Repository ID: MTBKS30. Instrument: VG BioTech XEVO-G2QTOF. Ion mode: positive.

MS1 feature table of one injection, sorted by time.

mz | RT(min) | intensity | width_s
479.187 | 4.75 | 6.7e2 | 1
591.278 | 4.75 | 6.4e2 | 1
137.096 | 4.75 | 1.6e3 | 3
459.214 | 4.75 | 1.3e3 | 4
503.271 | 4.75 | 1.1e3 | 1
756.338 | 4.75 | 5.8e2 | 1
606.266 | 4.75 | 1.1e3 | 1
551.253 | 4.75 | 6.5e2 | 1
783.382 | 4.75 | 1.2e3 | 3
989.477 | 4.75 | 8.0e2 | 2
503.266 | 4.75 | 1.1e3 | 2
421.273 | 4.75 | 9.5e2 | 2
173.132 | 4.75 | 6.6e2 | 4
311.239 | 4.75 | 6.5e2 | 1
231.051 | 4.75 | 5.1e2 | 1
403.181 | 4.76 | 1.1e3 | 1
426.304 | 4.76 | 6.9e2 | 2
601.234 | 4.76 | 5.6e2 | 3
1152.549 | 4.76 | 1.5e3 | 2
784.388 | 4.76 | 6.3e2 | 1
719.311 | 4.76 | 5.9e2 | 1
913.400 | 4.76 | 5.3e2 | 1
625.296 | 4.76 | 5.3e2 | 1
971.489 | 4.76 | 6.9e2 | 2
251.192 | 4.76 | 5.1e2 | 1
403.167 | 4.76 | 7.8e2 | 1
971.470 | 4.76 | 5.1e2 | 2
827.440 | 4.76 | 8.4e2 | 2
605.363 | 4.76 | 6.6e2 | 1
367.122 | 4.76 | 5.5e2 | 1
459.268 | 4.76 | 5.5e2 | 1
626.296 | 4.77 | 6.1e2 | 1
407.293 | 4.77 | 1.6e3 | 3
145.050 | 4.77 | 5.2e2 | 5
487.269 | 4.77 | 1.4e3 | 3
765.363 | 4.77 | 5.4e2 | 1
989.499 | 4.77 | 1.2e3 | 2
205.071 | 4.77 | 1.0e3 | 2
178.057 | 4.77 | 7.6e2 | 3
170.088 | 4.77 | 5.6e2 | 2
453.263 | 4.77 | 1.6e3 | 3
569.241 | 4.77 | 1.5e3 | 4
151.075 | 4.77 | 7.4e2 | 4
990.492 | 4.77 | 7.4e2 | 1
443.312 | 4.78 | 1.3e3 | 1
329.247 | 4.78 | 1.1e3 | 4
187.060 | 4.78 | 7.9e2 | 3
195.065 | 4.78 | 9.2e2 | 3
127.039 | 4.78 | 8.8e2 | 5
311.235 | 4.78 | 7.8e2 | 3
489.285 | 4.78 | 8.4e2 | 2
443.319 | 4.78 | 8.3e2 | 1
457.282 | 4.78 | 5.3e2 | 1
609.289 | 4.78 | 1.7e3 | 1
471.274 | 4.78 | 1.6e3 | 3
187.097 | 4.78 | 8.8e2 | 3
422.195 | 4.78 | 1.3e3 | 1
404.186 | 4.78 | 7.0e2 | 1
1152.569 | 4.78 | 5.8e2 | 1
603.350 | 4.78 | 5.6e2 | 2
593.294 | 4.79 | 9.9e2 | 3
1152.528 | 4.79 | 6.4e2 | 1
265.158 | 4.79 | 5.4e2 | 1
989.490 | 4.79 | 8.6e2 | 1
173.133 | 4.79 | 6.0e2 | 5
426.303 | 4.79 | 5.5e2 | 1
443.306 | 4.79 | 1.4e3 | 1
801.415 | 4.79 | 8.4e2 | 1
422.241 | 4.79 | 6.2e2 | 1
197.117 | 4.79 | 1.6e3 | 3
1277.736 | 4.79 | 1.0e3 | 1
572.268 | 4.79 | 1.6e3 | 2
612.302 | 4.79 | 1.1e3 | 1
269.190 | 4.79 | 1.0e3 | 2
123.117 | 4.79 | 8.2e2 | 3
461.241 | 4.79 | 6.6e2 | 1
1333.513 | 4.79 | 6.0e2 | 1
255.210 | 4.79 | 1.1e3 | 2
607.268 | 4.79 | 1.1e3 | 1
622.360 | 4.79 | 8.6e2 | 2
801.433 | 4.79 | 7.3e2 | 2
594.287 | 4.79 | 5.9e2 | 2
1095.574 | 4.79 | 5.5e2 | 2
163.148 | 4.79 | 5.3e2 | 2
989.500 | 4.80 | 5.1e2 | 1
801.426 | 4.80 | 1.1e3 | 2
502.274 | 4.80 | 8.8e2 | 1
404.190 | 4.80 | 7.6e2 | 2
253.194 | 4.80 | 7.1e2 | 2
603.355 | 4.80 | 6.0e2 | 1
283.167 | 4.80 | 5.8e2 | 3
377.321 | 4.80 | 5.6e2 | 2
179.106 | 4.80 | 9.2e2 | 2
170.090 | 4.80 | 6.0e2 | 3
271.208 | 4.80 | 5.9e2 | 1
573.276 | 4.80 | 5.7e2 | 1
1096.569 | 4.80 | 5.3e2 | 1
639.377 | 4.80 | 1.3e3 | 2
151.111 | 4.80 | 1.2e3 | 3
502.258 | 4.80 | 1.0e3 | 1
379.334 | 4.80 | 6.8e2 | 1
781.357 | 4.80 | 5.7e2 | 1
420.186 | 4.80 | 9.7e2 | 1
251.179 | 4.80 | 8.1e2 | 1
421.179 | 4.80 | 6.8e2 | 1
313.255 | 4.80 | 6.1e2 | 1
557.384 | 4.80 | 5.7e2 | 1
721.342 | 4.80 | 5.1e2 | 1
422.195 | 4.81 | 9.7e2 | 2
210.156 | 4.81 | 1.3e3 | 3
1262.651 | 4.81 | 1.0e3 | 2
1000.454 | 4.81 | 7.1e2 | 2
622.370 | 4.81 | 6.2e2 | 1
247.169 | 4.81 | 1.1e3 | 3
1151.531 | 4.81 | 5.8e2 | 1
737.333 | 4.81 | 8.0e2 | 4
570.257 | 4.81 | 6.2e2 | 2
563.243 | 4.81 | 5.7e2 | 0
1080.479 | 4.81 | 9.0e2 | 1
281.153 | 4.81 | 6.5e2 | 1
285.221 | 4.81 | 5.5e2 | 4
122.027 | 4.82 | 9.9e2 | 2
420.182 | 4.82 | 1.2e3 | 2
1263.654 | 4.82 | 9.1e2 | 2
205.071 | 4.82 | 7.2e2 | 3
588.263 | 4.82 | 1.1e3 | 3
123.080 | 4.82 | 8.7e2 | 3
639.377 | 4.82 | 7.2e2 | 1
327.233 | 4.82 | 8.0e2 | 1
471.269 | 4.82 | 6.6e2 | 1
753.338 | 4.82 | 6.1e2 | 1
325.115 | 4.82 | 5.3e2 | 2
395.332 | 4.82 | 7.0e2 | 3
570.247 | 4.82 | 6.8e2 | 2
299.201 | 4.82 | 5.2e2 | 1
453.265 | 4.83 | 9.6e2 | 3
125.096 | 4.83 | 7.9e2 | 3
339.104 | 4.83 | 1.4e3 | 1
549.207 | 4.83 | 5.7e2 | 1
725.307 | 4.83 | 7.1e2 | 3
572.280 | 4.83 | 6.1e2 | 1
147.116 | 4.83 | 5.3e2 | 2
1080.495 | 4.83 | 5.7e2 | 1
251.177 | 4.83 | 5.6e2 | 2
987.484 | 4.83 | 7.8e2 | 2
593.283 | 4.83 | 5.7e2 | 1
563.251 | 4.83 | 9.6e2 | 3
721.342 | 4.83 | 6.1e2 | 1
192.146 | 4.84 | 1.1e3 | 4
285.219 | 4.84 | 7.6e2 | 1
603.343 | 4.84 | 7.5e2 | 0
1080.478 | 4.84 | 6.9e2 | 1
753.325 | 4.84 | 5.8e2 | 1
111.020 | 4.84 | 5.7e2 | 4
303.229 | 4.84 | 5.6e2 | 1
551.229 | 4.84 | 6.7e2 | 2
457.293 | 4.84 | 7.6e2 | 1
309.218 | 4.84 | 7.2e2 | 2
495.162 | 4.84 | 1.4e3 | 3
309.223 | 4.84 | 7.5e2 | 1
575.295 | 4.84 | 5.3e2 | 1
604.348 | 4.85 | 8.9e2 | 1
549.217 | 4.85 | 5.6e2 | 2
285.221 | 4.85 | 6.3e2 | 1
502.263 | 4.85 | 1.3e3 | 4
441.206 | 4.85 | 9.2e2 | 0
505.276 | 4.85 | 5.7e2 | 1
442.310 | 4.85 | 9.0e2 | 1
739.347 | 4.85 | 7.8e2 | 3
533.223 | 4.85 | 5.6e2 | 3
622.369 | 4.85 | 5.2e2 | 2
345.241 | 4.86 | 1.1e3 | 3
1066.512 | 4.86 | 6.6e2 | 1
575.283 | 4.86 | 6.3e2 | 1
1070.532 | 4.86 | 5.1e2 | 1
327.232 | 4.86 | 1.5e3 | 3
458.207 | 4.86 | 1.1e3 | 2
481.208 | 4.86 | 6.1e2 | 2
1066.482 | 4.86 | 7.1e2 | 0
137.096 | 4.86 | 7.2e2 | 4
551.240 | 4.86 | 5.7e2 | 2
441.210 | 4.86 | 1.1e3 | 2
176.151 | 4.86 | 9.3e2 | 3
915.421 | 4.86 | 5.8e2 | 2
1082.495 | 4.87 | 1.0e3 | 2
424.202 | 4.87 | 5.1e2 | 2
585.347 | 4.87 | 5.1e2 | 1
1070.512 | 4.87 | 9.8e2 | 1
512.138 | 4.87 | 6.7e2 | 2
505.285 | 4.87 | 1.2e3 | 4
588.261 | 4.87 | 1.1e3 | 3
955.398 | 4.87 | 6.3e2 | 1
109.101 | 4.87 | 1.5e3 | 2
309.221 | 4.87 | 6.6e2 | 1
432.214 | 4.87 | 5.3e2 | 3
231.050 | 4.87 | 6.8e2 | 4
481.197 | 4.87 | 5.5e2 | 1
625.287 | 4.87 | 9.9e2 | 2
574.275 | 4.87 | 6.9e2 | 2
604.349 | 4.87 | 5.6e2 | 1
955.388 | 4.88 | 6.8e2 | 1
611.296 | 4.88 | 6.5e2 | 1
1066.507 | 4.88 | 5.7e2 | 1
622.271 | 4.88 | 5.1e2 | 2
439.281 | 4.88 | 5.1e2 | 1
588.266 | 4.88 | 1.3e3 | 2
213.175 | 4.88 | 6.0e2 | 2
462.232 | 4.88 | 5.1e2 | 3
426.305 | 4.89 | 7.6e2 | 1
607.273 | 4.89 | 1.2e3 | 3
311.236 | 4.89 | 8.6e2 | 1
785.429 | 4.89 | 9.1e2 | 1
623.380 | 4.90 | 6.2e2 | 1
785.447 | 4.90 | 5.2e2 | 3
469.259 | 4.90 | 7.4e2 | 3
451.254 | 4.90 | 6.4e2 | 1
309.219 | 4.91 | 9.4e2 | 0
330.251 | 4.91 | 5.3e2 | 1
467.250 | 4.91 | 5.2e2 | 1
787.314 | 4.91 | 7.6e2 | 2
565.212 | 4.91 | 1.4e3 | 1
624.275 | 4.91 | 1.2e3 | 1
567.227 | 4.91 | 9.8e2 | 2
425.162 | 4.91 | 5.7e2 | 3
207.138 | 4.91 | 5.6e2 | 4
868.380 | 4.91 | 7.8e2 | 3
133.103 | 4.91 | 7.5e2 | 1
563.244 | 4.91 | 5.5e2 | 1
549.215 | 4.91 | 9.8e2 | 5
624.301 | 4.91 | 9.4e2 | 1
451.246 | 4.91 | 7.4e2 | 1
487.271 | 4.91 | 6.4e2 | 1
591.283 | 4.92 | 1.5e3 | 3
785.421 | 4.92 | 8.7e2 | 2
549.227 | 4.92 | 5.8e2 | 1
605.367 | 4.92 | 1.2e3 | 5
604.359 | 4.92 | 7.9e2 | 3
565.223 | 4.92 | 7.1e2 | 1
301.182 | 4.92 | 5.8e2 | 2
547.202 | 4.92 | 1.2e3 | 3
365.143 | 4.92 | 6.5e2 | 1
406.282 | 4.92 | 1.8e3 | 3
585.237 | 4.92 | 9.0e2 | 3
299.201 | 4.92 | 9.0e2 | 3
522.213 | 4.92 | 8.7e2 | 2
457.295 | 4.92 | 6.6e2 | 3
444.323 | 4.92 | 6.6e2 | 2
594.287 | 4.92 | 6.0e2 | 2
565.209 | 4.92 | 1.1e3 | 1
269.190 | 4.92 | 9.4e2 | 3
215.180 | 4.92 | 6.9e2 | 3
225.152 | 4.92 | 6.0e2 | 3
301.215 | 4.92 | 6.0e2 | 2
455.273 | 4.92 | 5.6e2 | 3
460.312 | 4.93 | 1.2e3 | 2
317.211 | 4.93 | 1.0e3 | 4
299.198 | 4.93 | 9.4e2 | 1
585.343 | 4.93 | 6.9e2 | 2
317.248 | 4.93 | 5.8e2 | 1
253.196 | 4.93 | 5.6e2 | 2
299.237 | 4.93 | 1.7e3 | 3
271.206 | 4.93 | 7.2e2 | 3
817.315 | 4.93 | 6.1e2 | 1
251.179 | 4.93 | 1.6e3 | 3
781.365 | 4.93 | 9.5e2 | 2
809.433 | 4.93 | 7.7e2 | 1
571.190 | 4.93 | 6.6e2 | 3
647.381 | 4.93 | 6.6e2 | 2
109.029 | 4.93 | 6.2e2 | 2
583.220 | 4.93 | 5.3e2 | 1
677.336 | 4.93 | 5.3e2 | 2
285.220 | 4.93 | 9.7e2 | 1
281.226 | 4.93 | 8.1e2 | 2
311.230 | 4.93 | 7.3e2 | 1
785.439 | 4.93 | 5.6e2 | 1
1195.571 | 4.94 | 5.5e2 | 2
1014.502 | 4.94 | 5.2e2 | 1
636.297 | 4.94 | 1.6e3 | 1
827.443 | 4.94 | 1.3e3 | 3
1031.505 | 4.94 | 1.2e3 | 2
609.301 | 4.94 | 7.2e2 | 1
439.283 | 4.94 | 8.0e2 | 1
303.231 | 4.94 | 7.4e2 | 4
409.139 | 4.94 | 7.3e2 | 2
647.373 | 4.94 | 6.1e2 | 1
387.266 | 4.94 | 5.9e2 | 3
389.286 | 4.94 | 5.8e2 | 2
365.139 | 4.94 | 8.6e2 | 3
169.049 | 4.94 | 5.9e2 | 4
311.236 | 4.94 | 1.3e3 | 4
285.222 | 4.94 | 1.1e3 | 3
291.211 | 4.94 | 1.0e3 | 2
391.125 | 4.94 | 9.9e2 | 3
621.368 | 4.94 | 9.1e2 | 1
409.132 | 4.94 | 7.4e2 | 3
1194.562 | 4.95 | 1.5e3 | 2
809.437 | 4.95 | 5.8e2 | 2
989.503 | 4.95 | 1.3e3 | 1
1013.491 | 4.95 | 1.3e3 | 2
317.206 | 4.95 | 5.8e2 | 1
990.490 | 4.95 | 5.7e2 | 1
1031.531 | 4.95 | 6.5e2 | 1
291.207 | 4.95 | 7.8e2 | 1
817.319 | 4.95 | 6.4e2 | 1
271.210 | 4.95 | 5.9e2 | 1
314.139 | 4.95 | 1.1e3 | 2
367.123 | 4.95 | 5.6e2 | 1
551.217 | 4.95 | 5.3e2 | 1
455.282 | 4.95 | 6.1e2 | 3
547.202 | 4.95 | 5.9e2 | 1
637.305 | 4.96 | 1.7e3 | 3
426.308 | 4.96 | 7.7e2 | 2
533.221 | 4.96 | 6.4e2 | 1
425.267 | 4.96 | 5.4e2 | 2
365.142 | 4.96 | 1.4e3 | 3
635.308 | 4.96 | 1.0e3 | 2
453.263 | 4.96 | 6.8e2 | 3
469.253 | 4.96 | 5.1e2 | 1
590.275 | 4.96 | 7.6e2 | 1
735.323 | 4.96 | 7.3e2 | 2
567.237 | 4.96 | 7.2e2 | 1
339.101 | 4.96 | 6.0e2 | 1
267.174 | 4.96 | 6.0e2 | 3
303.227 | 4.96 | 6.0e2 | 1
408.304 | 4.96 | 5.2e2 | 1
1194.540 | 4.96 | 6.9e2 | 1
1263.680 | 4.97 | 7.0e2 | 2
638.304 | 4.97 | 6.4e2 | 1
603.362 | 4.97 | 5.5e2 | 2
426.300 | 4.97 | 5.1e2 | 1
627.283 | 4.97 | 1.8e3 | 1
1262.652 | 4.97 | 1.7e3 | 1
811.355 | 4.97 | 8.0e2 | 1
1264.655 | 4.97 | 6.0e2 | 1
421.193 | 4.97 | 5.3e2 | 1
339.115 | 4.97 | 5.4e2 | 1
990.421 | 4.97 | 7.0e2 | 0
1263.647 | 4.98 | 1.1e3 | 2
441.204 | 4.98 | 7.0e2 | 2
170.088 | 4.98 | 5.8e2 | 1
303.639 | 4.98 | 5.7e2 | 1
285.630 | 4.98 | 1.5e3 | 3
635.305 | 4.98 | 8.6e2 | 1
1193.537 | 4.98 | 7.3e2 | 1
1082.479 | 4.98 | 6.0e2 | 1
294.635 | 4.98 | 1.3e3 | 3
1469.717 | 4.98 | 7.3e2 | 1
737.332 | 4.98 | 1.4e3 | 2
125.096 | 4.98 | 9.9e2 | 3
460.314 | 4.98 | 9.9e2 | 2
588.264 | 4.98 | 5.9e2 | 1
991.396 | 4.98 | 5.6e2 | 1
123.080 | 4.99 | 7.9e2 | 3
280.637 | 4.99 | 7.7e2 | 3
808.418 | 4.99 | 7.7e2 | 3
281.229 | 4.99 | 6.1e2 | 3
585.349 | 4.99 | 6.0e2 | 2
541.800 | 4.99 | 5.8e2 | 1
187.060 | 4.99 | 1.7e3 | 7
789.408 | 4.99 | 1.2e3 | 3
1248.567 | 4.99 | 1.1e3 | 1
535.236 | 4.99 | 1.6e3 | 3
1082.498 | 4.99 | 9.1e2 | 1
122.027 | 4.99 | 8.3e2 | 3
1469.699 | 4.99 | 7.6e2 | 2
990.404 | 4.99 | 1.3e3 | 2
127.039 | 4.99 | 1.1e3 | 7
646.367 | 4.99 | 9.0e2 | 2
286.129 | 4.99 | 6.7e2 | 2
749.381 | 4.99 | 6.1e2 | 1
807.419 | 4.99 | 1.6e3 | 3
577.306 | 4.99 | 7.0e2 | 2
295.136 | 4.99 | 5.8e2 | 3
811.342 | 4.99 | 5.6e2 | 1
281.139 | 4.99 | 5.2e2 | 1
1247.561 | 4.99 | 1.4e3 | 2
990.393 | 4.99 | 8.6e2 | 1
739.347 | 4.99 | 6.3e2 | 1
443.299 | 4.99 | 5.6e2 | 1
421.182 | 5.00 | 8.6e2 | 1
269.191 | 5.00 | 5.8e2 | 2
310.224 | 5.00 | 5.1e2 | 1
158.962 | 5.00 | 7.0e2 | 2
464.210 | 5.00 | 6.7e2 | 2
567.233 | 5.00 | 1.7e3 | 2
627.354 | 5.00 | 1.0e3 | 1
455.277 | 5.00 | 9.5e2 | 2
781.374 | 5.00 | 7.9e2 | 3
689.349 | 5.00 | 6.8e2 | 2
723.347 | 5.00 | 6.4e2 | 1
721.339 | 5.00 | 1.2e3 | 3
756.333 | 5.00 | 1.1e3 | 2
1408.669 | 5.00 | 6.0e2 | 1
627.294 | 5.01 | 1.5e3 | 1
739.342 | 5.01 | 1.1e3 | 1
781.359 | 5.01 | 8.6e2 | 2
145.049 | 5.01 | 5.2e2 | 7
441.199 | 5.01 | 6.5e2 | 1
1468.688 | 5.01 | 8.9e2 | 1
735.322 | 5.01 | 7.2e2 | 1
